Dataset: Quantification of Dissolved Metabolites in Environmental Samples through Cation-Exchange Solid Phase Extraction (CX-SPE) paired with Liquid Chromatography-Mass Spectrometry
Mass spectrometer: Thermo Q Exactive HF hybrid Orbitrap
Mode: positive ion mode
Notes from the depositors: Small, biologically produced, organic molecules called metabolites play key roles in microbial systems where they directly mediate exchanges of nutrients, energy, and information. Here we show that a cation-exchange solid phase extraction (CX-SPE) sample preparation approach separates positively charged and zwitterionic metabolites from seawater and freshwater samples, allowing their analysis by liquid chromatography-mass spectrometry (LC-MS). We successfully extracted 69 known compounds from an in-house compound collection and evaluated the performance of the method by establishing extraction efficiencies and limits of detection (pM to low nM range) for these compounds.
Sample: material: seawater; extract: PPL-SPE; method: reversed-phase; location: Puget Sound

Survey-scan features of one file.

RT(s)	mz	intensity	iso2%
158	204.123	7.8e5	-
158	151.076	8.4e5	-
158	123.081	5.4e5	-
158	187.097	5.4e5	-
159	232.155	1.0e6	-
159	169.086	5.9e5	-
161	259.148	9.6e5	-
164	332.207	9.8e5	-
165	111.081	6.5e5	-
167	388.254	2.7e6	3
168	416.286	5.3e5	-
168	393.210	7.8e5	-
173	111.044	1.4e6	-
173	402.234	1.0e6	-
173	193.084	9.0e5	-
173	173.081	7.9e5	-
174	171.102	1.5e6	-
174	231.116	8.1e5	-
175	318.192	2.1e6	-
175	290.160	1.3e6	-
175	228.069	7.4e5	-
176	153.091	2.3e6	-
176	188.128	1.1e6	-
176	216.160	8.7e5	-
177	163.133	6.6e6	1
177	180.160	7.9e5	-
177	107.071	7.6e5	-
178	185.115	2.3e6	-
178	208.191	2.0e6	-
178	95.086	5.3e6	-
178	141.091	2.3e6	-
178	181.084	1.5e6	-
178	183.102	6.9e5	-
178	159.102	5.9e5	-
181	176.554	1.0e6	-
183	196.091	6.1e5	-
183	150.085	5.6e5	-
183	318.191	3.6e6	-
183	290.160	2.0e6	-
184	125.060	1.1e6	-
186	95.086	8.0e6	-
186	141.091	2.6e6	-
186	181.084	2.2e6	-
186	159.102	1.3e6	-
186	204.160	6.0e5	-
187	246.170	1.1e6	-
187	223.094	7.1e5	-
187	165.091	6.4e5	-
189	183.102	2.3e6	-
189	113.096	1.3e6	-
191	318.191	2.6e6	-
191	290.160	1.4e6	-
191	295.115	5.4e5	-
194	232.155	1.1e6	-
194	204.123	7.8e5	-
194	187.097	6.9e5	-
195	130.123	6.8e5	-
198	260.150	7.4e5	-
199	288.181	1.2e6	-
201	332.207	5.2e5	-
212	288.181	5.6e5	-
213	135.044	9.5e5	-
213	251.186	7.4e5	-
214	273.168	7.8e5	-
216	141.091	5.9e5	-
218	432.281	2.5e6	3
219	113.060	9.2e5	-
219	264.181	5.4e5	-
220	437.236	6.2e5	-
222	318.192	1.7e6	-
222	290.160	9.8e5	-
222	446.260	8.5e5	-
223	234.134	1.2e6	-
223	217.107	4.6e6	1
223	262.165	1.6e6	-
223	239.089	1.2e6	-
223	173.081	9.3e5	-
226	90.526	1.2e6	-
228	290.196	6.1e5	-
232	376.233	8.4e5	-
234	167.107	9.3e5	-
242	183.102	1.1e6	-
242	165.091	7.3e5	-
248	246.170	1.1e6	-
248	201.112	5.9e5	-
248	296.171	6.0e5	-
249	476.307	2.1e6	4
253	490.287	6.5e5	-
254	130.123	6.2e5	-
254	383.153	4.6e6	3
257	167.107	9.2e5	-
268	167.107	1.4e6	-
268	230.175	9.9e5	-
268	202.144	7.8e5	-
268	185.117	7.2e5	-
271	520.334	1.4e6	5
273	109.102	4.4e6	-
273	155.107	2.6e6	-
273	195.099	1.6e6	-
273	173.117	9.0e5	-
